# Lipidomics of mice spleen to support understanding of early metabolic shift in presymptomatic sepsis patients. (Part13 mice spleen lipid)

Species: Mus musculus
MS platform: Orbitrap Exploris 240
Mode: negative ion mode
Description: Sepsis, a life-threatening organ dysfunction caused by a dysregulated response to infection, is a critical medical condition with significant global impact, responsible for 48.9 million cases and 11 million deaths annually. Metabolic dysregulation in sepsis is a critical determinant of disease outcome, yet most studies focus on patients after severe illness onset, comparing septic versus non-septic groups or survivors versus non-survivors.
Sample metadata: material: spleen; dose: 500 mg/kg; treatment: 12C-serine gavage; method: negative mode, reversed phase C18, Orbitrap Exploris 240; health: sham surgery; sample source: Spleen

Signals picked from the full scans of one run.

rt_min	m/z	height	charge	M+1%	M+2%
6.63	310.931	3.1e5	-	-	-
6.63	624.205	2.7e5	-	-	-
6.63	231.932	2.1e5	-	-	-
6.63	365.883	1.7e5	-	-	-
6.63	573.189	1.3e5	-	-	-
6.63	252.927	1.3e5	-	-	-
6.64	569.195	6.5e5	1	40	80
6.64	217.865	4.4e5	-	-	-
6.64	229.921	3.6e5	-	-	-
6.64	560.212	2.6e5	1	38	-
6.64	248.849	2.4e5	-	-	-
6.64	241.946	2.1e5	-	-	-
6.64	554.221	1.7e5	-	-	-
6.64	205.988	1.7e5	-	-	-
6.64	410.812	1.1e5	-	-	-
6.65	311.169	5.1e5	-	-	-
6.65	440.889	4.1e5	-	-	-
6.65	599.228	4.0e5	-	-	-
6.65	877.214	3.5e5	-	-	-
6.65	297.153	2.5e5	1	23	-
6.65	931.678	2.1e5	1	57	-
6.65	502.859	2.0e5	-	-	-
6.65	246.852	1.9e5	-	-	-
6.65	248.960	1.8e5	-	-	-
6.65	887.670	1.7e5	1	58	-
6.65	954.123	1.7e5	-	-	-
6.65	530.270	1.4e5	1	41	-
6.65	248.900	1.4e5	-	-	-
6.65	265.148	1.4e5	-	-	-
6.65	320.886	1.2e5	-	-	-
6.65	638.834	1.2e5	-	-	-
6.65	226.966	1.2e5	-	-	-
6.66	610.253	5.9e5	1	41	38
6.66	421.226	5.9e5	1	23	-
6.66	242.943	5.5e5	-	-	-
6.66	325.184	5.5e5	1	18	-
6.66	590.333	4.8e5	-	-	-
6.66	531.350	3.6e5	1	37	-
6.66	339.200	2.7e5	-	-	-
6.66	563.334	2.0e5	-	-	-
6.66	570.846	1.7e5	-	-	-
6.66	575.357	1.7e5	1	34	-
6.66	544.350	1.5e5	-	-	-
6.66	626.202	1.3e5	-	-	-
6.66	878.126	1.1e5	-	-	-
6.66	277.184	1.1e5	-	-	-
6.67	225.897	4.6e5	-	-	-
6.67	545.346	3.0e5	1	28	-
6.67	486.280	2.2e5	-	-	-
6.67	514.275	2.1e5	1	39	-
6.67	231.918	2.1e5	-	-	-
6.67	239.903	1.8e5	-	-	-
6.67	609.258	1.8e5	-	-	-
6.67	485.273	1.7e5	-	-	-
6.67	597.304	1.6e5	-	-	-
6.67	969.172	1.2e5	1	55	-
6.67	519.327	1.1e5	-	-	-
6.67	530.353	1.0e5	-	-	-
6.69	249.978	7.3e5	1	9	-
6.69	235.926	6.8e5	-	-	-
6.69	239.949	6.2e5	-	-	-
6.69	885.549	2.2e5	1	58	-
6.69	566.246	1.7e5	-	-	-
6.69	227.894	1.5e5	-	-	-
6.69	420.841	1.4e5	-	-	-
6.69	307.937	1.1e5	-	-	-
6.69	968.174	1.1e5	-	-	-
6.70	343.994	1.7e5	-	-	-
6.70	877.126	1.3e5	-	-	-
6.70	967.173	1.1e5	-	-	-
6.71	313.078	2.5e5	1	27	-
6.72	737.536	4.0e5	1	38	37
6.72	491.359	2.1e5	-	-	-
6.72	764.555	1.7e5	1	47	-
6.73	883.539	2.9e5	1	47	-
6.73	799.527	1.7e5	-	-	-
6.73	805.524	1.7e5	1	45	42
6.73	1013.496	1.6e5	1	46	30
6.74	831.527	1.1e5	1	67	-
6.74	861.545	1.0e5	1	65	107
6.74	1007.479	1.0e5	1	58	36
6.75	939.160	7.0e5	1	83	75
6.75	877.523	5.6e5	1	47	14
6.75	945.510	3.7e5	1	47	16
6.75	892.488	1.8e5	1	74	-
6.75	961.481	1.1e5	1	54	-
6.76	727.107	5.2e5	1	64	56
6.77	932.135	1.5e5	-	-	-
6.77	818.067	1.1e5	-	-	-
6.77	960.475	1.0e5	-	-	-
6.78	909.550	5.3e5	1	51	19
6.78	229.874	2.4e5	-	-	-
6.78	962.079	2.3e5	1	79	61
6.78	933.126	1.9e5	1	88	66
6.78	954.049	1.7e5	1	54	30
6.78	952.050	1.4e5	1	88	-
6.80	799.138	1.1e5	1	76	-
6.81	738.507	4.6e5	1	40	-
6.81	840.531	1.7e5	1	59	42
6.81	948.178	1.3e5	1	69	45
6.81	920.556	1.1e5	1	37	-
6.81	800.549	1.0e5	-	-	-
6.82	966.104	1.4e5	1	73	94
6.82	976.132	1.2e5	-	-	-
6.83	980.517	2.9e5	1	50	25
6.83	1048.505	1.5e5	1	60	28
6.83	986.534	1.2e5	-	-	-
6.84	918.547	5.0e5	1	48	-
6.84	931.133	2.4e5	-	-	-
6.85	929.132	1.8e5	-	-	-
6.85	947.177	1.3e5	-	-	-
6.85	1040.077	1.2e5	1	66	34
6.86	770.512	6.3e5	1	51	18
6.86	956.150	2.0e5	1	95	71
6.86	930.132	1.8e5	-	-	-
6.86	1038.078	1.7e5	-	-	-
6.87	1007.147	4.9e5	1	83	83
6.87	341.049	2.9e5	1	16	-
6.87	1028.049	2.5e5	1	74	86
6.87	1011.129	2.1e5	1	55	29
6.88	880.486	1.5e5	1	61	-
6.89	221.889	1.2e5	-	-	-
6.90	818.516	2.7e5	1	48	15
6.90	1039.079	1.3e5	-	-	-
6.90	958.073	1.0e5	-	-	-
6.95	219.892	1.1e5	-	-	-
6.96	263.889	1.7e5	-	-	-
6.97	261.892	2.5e5	-	-	-
6.97	810.528	2.4e5	1	48	13
6.98	207.837	4.8e5	-	-	-
6.98	205.840	4.5e5	-	-	-
6.98	209.834	1.6e5	-	-	-
6.98	303.939	1.3e5	-	-	-
7.00	850.623	1.4e5	1	42	-
7.00	788.522	1.3e5	1	52	-
7.03	221.842	5.9e5	-	-	-
7.03	223.839	1.3e5	-	-	-
7.04	979.451	1.7e5	1	63	20
7.04	944.563	1.1e5	1	55	-
7.05	918.481	4.3e5	1	51	20
7.05	924.498	1.9e5	1	60	18
7.05	1048.439	1.3e5	1	54	-
7.05	877.124	1.2e5	1	84	69
7.06	856.510	5.8e5	1	51	18
7.06	255.822	2.8e5	-	-	-
7.06	257.819	2.6e5	-	-	-
7.06	986.468	2.6e5	1	59	16
7.06	932.495	1.0e5	1	57	-
7.06	1054.455	1.0e5	1	60	-
7.07	734.497	1.6e5	1	50	-
7.08	836.581	4.4e5	1	55	17
7.08	492.109	2.1e5	1	29	103
7.09	773.580	1.3e5	1	55	-
7.10	902.591	4.2e5	1	59	14
7.11	235.926	8.2e5	-	-	-
7.11	225.897	6.6e5	-	-	-
7.11	239.949	6.4e5	-	-	-
7.11	227.894	2.1e5	-	-	-
7.11	241.946	2.0e5	-	-	-
7.11	205.988	1.9e5	-	-	-
7.11	352.853	1.7e5	-	-	-
7.11	313.968	1.5e5	-	-	-
7.17	844.531	6.2e5	1	49	14
7.17	720.222	4.7e5	1	51	60
7.17	888.058	3.7e5	1	59	50
7.17	906.501	3.2e5	1	53	19
7.17	886.060	2.5e5	1	61	-
7.17	710.193	2.3e5	1	49	67
7.17	859.198	2.3e5	1	67	78
7.17	766.515	2.2e5	1	41	37
7.17	815.232	1.5e5	1	59	-
7.17	920.166	1.4e5	1	86	84
7.17	931.201	1.3e5	1	50	-
7.17	904.125	1.2e5	1	63	-
7.17	828.507	1.1e5	1	49	-
7.17	894.091	1.0e5	1	59	-
7.18	701.297	3.4e5	1	50	23
7.18	974.488	1.9e5	1	53	-
7.18	956.101	1.8e5	1	78	81
7.18	912.518	1.8e5	1	67	-
7.19	916.146	5.3e5	1	75	66
7.19	730.251	2.6e5	1	48	-
7.19	946.071	1.4e5	1	83	103
7.20	931.146	1.2e5	1	77	82
7.21	863.159	1.4e5	1	85	75
7.22	736.492	2.2e5	1	37	-
7.22	861.553	1.4e5	-	-	-
7.23	585.329	5.6e5	1	42	21
7.23	817.158	4.1e5	1	62	57
7.23	1083.494	3.8e5	1	58	-
7.23	1021.522	3.1e5	1	63	21
7.23	983.518	2.1e5	1	52	-
7.23	727.107	2.1e5	1	64	57
7.23	1052.451	1.2e5	1	95	-
7.24	1015.507	7.5e5	1	61	19
7.24	1001.519	2.6e5	1	46	13
7.24	1030.467	1.6e5	1	52	-
7.24	943.506	1.6e5	1	50	56
7.24	803.103	1.5e5	-	-	-
7.24	1151.480	1.4e5	1	60	-
7.24	1167.447	1.1e5	1	51	-
7.24	1099.458	1.0e5	1	75	-
7.26	894.155	4.1e5	1	83	48
7.26	985.470	1.5e5	-	-	-
7.26	804.106	1.4e5	1	76	36
7.26	1005.494	1.3e5	1	61	-
7.26	984.466	1.1e5	-	-	-
7.27	893.155	4.1e5	-	-	-
7.27	969.510	1.5e5	1	93	-
7.27	862.555	1.0e5	-	-	-
7.27	802.127	1.0e5	-	-	-
7.27	999.527	9.9e4	1	69	-
7.28	231.932	2.2e5	-	-	-
7.28	1087.480	1.2e5	-	-	-
7.29	898.482	1.3e5	-	-	-
7.29	492.361	1.0e5	1	26	-
7.30	947.500	1.1e5	-	-	-
7.31	877.215	1.8e5	1	84	74
7.32	816.531	6.9e5	-	-	-
7.32	830.494	4.5e5	1	48	-
7.32	962.534	4.3e5	1	53	19
7.32	803.196	3.4e5	1	77	58
7.32	818.530	2.9e5	1	49	13
7.32	892.464	2.5e5	-	-	-
7.32	910.522	2.2e5	-	-	-
7.32	1085.477	1.5e5	-	-	-
7.32	978.506	1.3e5	1	48	43
7.32	972.492	1.1e5	1	87	-
7.33	878.522	3.5e5	1	48	19
7.33	843.549	2.5e5	-	-	-
7.33	1086.475	2.4e5	-	-	-
7.33	884.518	2.3e5	-	-	-
7.33	940.539	2.2e5	1	54	31
7.33	912.573	2.2e5	1	35	-
7.33	1092.493	2.0e5	1	51	27
7.33	1017.484	1.7e5	1	62	28
7.33	960.453	1.5e5	1	47	-
7.33	297.047	1.4e5	-	-	-
7.33	522.195	1.0e5	-	-	-
7.34	1024.504	5.1e5	1	53	19
7.34	760.513	3.5e5	1	48	-
7.34	491.359	2.7e5	-	-	-
7.34	946.492	1.7e5	-	-	-
7.34	1031.536	1.7e5	1	68	-
7.34	1154.464	1.2e5	1	68	36
7.34	889.251	1.2e5	1	82	60
7.35	817.534	3.2e5	-	-	-
7.35	893.469	1.3e5	1	36	-
7.35	1040.478	1.2e5	-	-	-
7.36	911.571	3.9e5	-	-	-
7.38	493.242	5.2e5	-	-	-
7.38	1014.480	1.0e5	-	-	-
7.40	256.955	7.6e5	-	-	-
7.40	346.018	2.4e5	1	18	-
7.40	252.997	1.8e5	-	-	-
7.41	299.002	3.8e5	-	-	-
7.41	720.497	3.1e5	1	61	22
7.41	812.581	1.1e5	1	46	-
7.42	271.921	1.5e5	-	-	-
7.42	372.901	1.1e5	-	-	-
7.42	814.500	1.0e5	-	-	-
7.43	228.960	1.4e5	-	-	-
7.44	219.845	7.5e5	-	-	-
7.44	221.842	4.7e5	-	-	-
7.44	261.892	2.2e5	-	-	-
7.45	207.837	3.2e5	-	-	-
7.45	205.840	3.1e5	-	-	-
7.45	255.822	1.6e5	-	-	-
7.45	263.889	1.6e5	-	-	-
7.45	257.819	1.4e5	-	-	-
7.45	209.834	1.2e5	-	-	-
7.46	502.138	2.9e5	1	41	-
7.47	869.565	1.2e5	-	-	-
7.48	492.109	2.2e5	1	30	98
7.50	982.533	4.0e5	-	-	-
7.50	982.087	1.4e5	-	-	-
7.50	970.082	1.3e5	-	-	-
7.50	313.968	1.1e5	-	-	-
7.51	922.076	8.0e5	1	80	101
7.51	856.510	3.4e5	-	-	-
7.51	892.172	2.9e5	-	-	-
7.51	1050.520	1.8e5	1	63	-
7.51	988.547	1.8e5	-	-	-
7.52	861.550	8.4e5	1	50	19
7.52	962.082	3.6e5	1	73	-
7.52	954.050	2.2e5	1	62	-
7.52	918.481	2.2e5	1	63	-
7.52	953.052	2.1e5	-	-	-
7.52	786.528	2.0e5	-	-	-
7.52	968.087	1.4e5	-	-	-
7.52	930.111	1.3e5	-	-	-
7.52	815.504	1.2e5	-	-	-
7.52	926.500	1.2e5	-	-	-
7.52	965.078	1.2e5	-	-	-
7.52	919.207	1.2e5	-	-	-
7.52	918.207	1.1e5	-	-	-
7.53	893.157	5.9e5	1	84	68
7.53	954.122	3.2e5	1	77	-
7.53	654.089	2.2e5	-	-	-
7.53	853.134	2.2e5	1	81	-
7.53	983.537	2.2e5	-	-	-
7.53	937.104	2.2e5	-	-	-
7.53	842.547	2.2e5	-	-	-
7.53	952.050	2.2e5	-	-	-
7.53	986.468	1.3e5	-	-	-
7.53	616.224	1.2e5	-	-	-
7.53	377.272	1.1e5	-	-	-
7.53	271.007	1.0e5	-	-	-
7.53	983.088	9.9e4	1	87	-
7.54	920.562	6.7e5	1	60	17
7.54	580.495	5.9e5	1	36	-
7.54	832.510	5.8e5	-	-	-
7.54	203.087	5.3e5	-	-	-
7.54	859.185	4.5e5	1	81	59
7.54	648.481	3.6e5	-	-	-
7.54	857.514	2.7e5	-	-	-
7.54	855.133	2.6e5	1	62	-
7.54	772.529	2.3e5	1	41	-
7.54	955.451	2.2e5	1	51	-
7.54	671.099	2.0e5	-	-	-
7.54	880.152	2.0e5	1	72	76
7.54	745.050	1.8e5	-	-	-
7.54	936.537	1.5e5	-	-	-
7.54	904.537	1.4e5	-	-	-
7.54	1007.149	1.2e5	-	-	-
7.54	901.501	1.1e5	-	-	-
7.54	735.537	1.1e5	-	-	-
7.55	931.153	3.4e5	1	81	-
7.55	570.466	2.3e5	1	57	-
7.55	964.079	2.1e5	-	-	-
7.55	597.485	1.9e5	-	-	-
7.55	655.067	1.6e5	-	-	-
7.55	201.071	1.3e5	-	-	-
7.55	227.493	1.2e5	-	-	-
7.55	908.498	1.1e5	-	-	-
7.55	889.159	1.0e5	-	-	-
7.56	894.481	4.7e5	1	51	-
7.56	653.088	2.7e5	-	-	-
7.56	203.074	2.4e5	-	-	-
7.56	750.133	2.3e5	-	-	-
7.56	962.469	2.2e5	1	55	-
7.56	822.153	1.9e5	-	-	-
7.56	808.193	1.9e5	-	-	-
7.56	672.101	1.6e5	1	62	-
7.56	804.106	1.1e5	-	-	-
7.57	953.122	3.3e5	-	-	-
7.57	833.513	3.1e5	-	-	-
7.57	900.498	1.8e5	-	-	-
7.57	649.485	1.4e5	-	-	-
7.57	736.535	1.2e5	-	-	-
7.58	734.534	2.6e5	-	-	-
7.58	1030.456	1.5e5	-	-	-
7.59	1062.476	2.3e5	-	-	-
7.59	994.490	1.5e5	-	-	-
7.59	848.484	1.2e5	-	-	-
7.59	1123.445	1.0e5	-	-	-
7.61	933.520	5.8e5	-	-	-
7.61	594.123	3.4e5	-	-	-
7.61	922.491	1.8e5	1	41	-
7.61	494.244	1.7e5	-	-	-
7.62	445.084	2.8e5	1	44	-
7.62	685.151	2.7e5	1	71	43
7.62	1061.475	1.8e5	-	-	-
7.62	1016.479	1.5e5	-	-	-
7.62	1008.541	1.4e5	-	-	-
7.62	950.494	1.3e5	-	-	-
7.62	879.122	1.2e5	-	-	-
7.62	643.105	1.2e5	-	-	-
7.62	984.533	1.1e5	-	-	-
7.62	955.514	1.1e5	-	-	-
7.62	967.173	1.1e5	-	-	-
7.63	938.534	5.2e5	1	43	-
7.63	854.522	3.6e5	1	46	-
7.63	834.566	2.1e5	1	42	-
7.63	916.538	2.1e5	1	57	-
7.63	1130.464	1.6e5	1	76	-
7.63	760.189	1.5e5	1	51	-
7.63	1063.480	1.3e5	-	-	-
7.64	792.531	7.1e5	1	45	41
7.64	1000.505	5.7e5	1	64	22
7.64	934.522	1.8e5	-	-	-
7.64	990.479	1.5e5	1	57	50
7.64	1006.523	1.3e5	-	-	-
7.65	757.191	5.3e5	1	63	51
7.65	860.519	3.3e5	1	44	40
7.65	872.553	3.0e5	-	-	-
7.65	802.658	1.7e5	-	-	-
7.65	922.499	1.6e5	-	-	-
7.65	828.196	1.3e5	-	-	-
7.65	968.174	1.3e5	-	-	-
7.66	593.122	6.8e5	-	-	-
7.66	505.051	3.8e5	1	42	33
7.66	819.550	2.9e5	1	53	-
7.66	886.520	2.7e5	1	57	-
7.66	1068.493	2.1e5	1	59	-
7.66	900.120	2.1e5	1	88	-
7.66	641.106	1.9e5	-	-	-
7.66	916.165	1.6e5	1	72	-
7.66	717.144	1.5e5	-	-	-
7.66	948.491	1.3e5	1	73	-
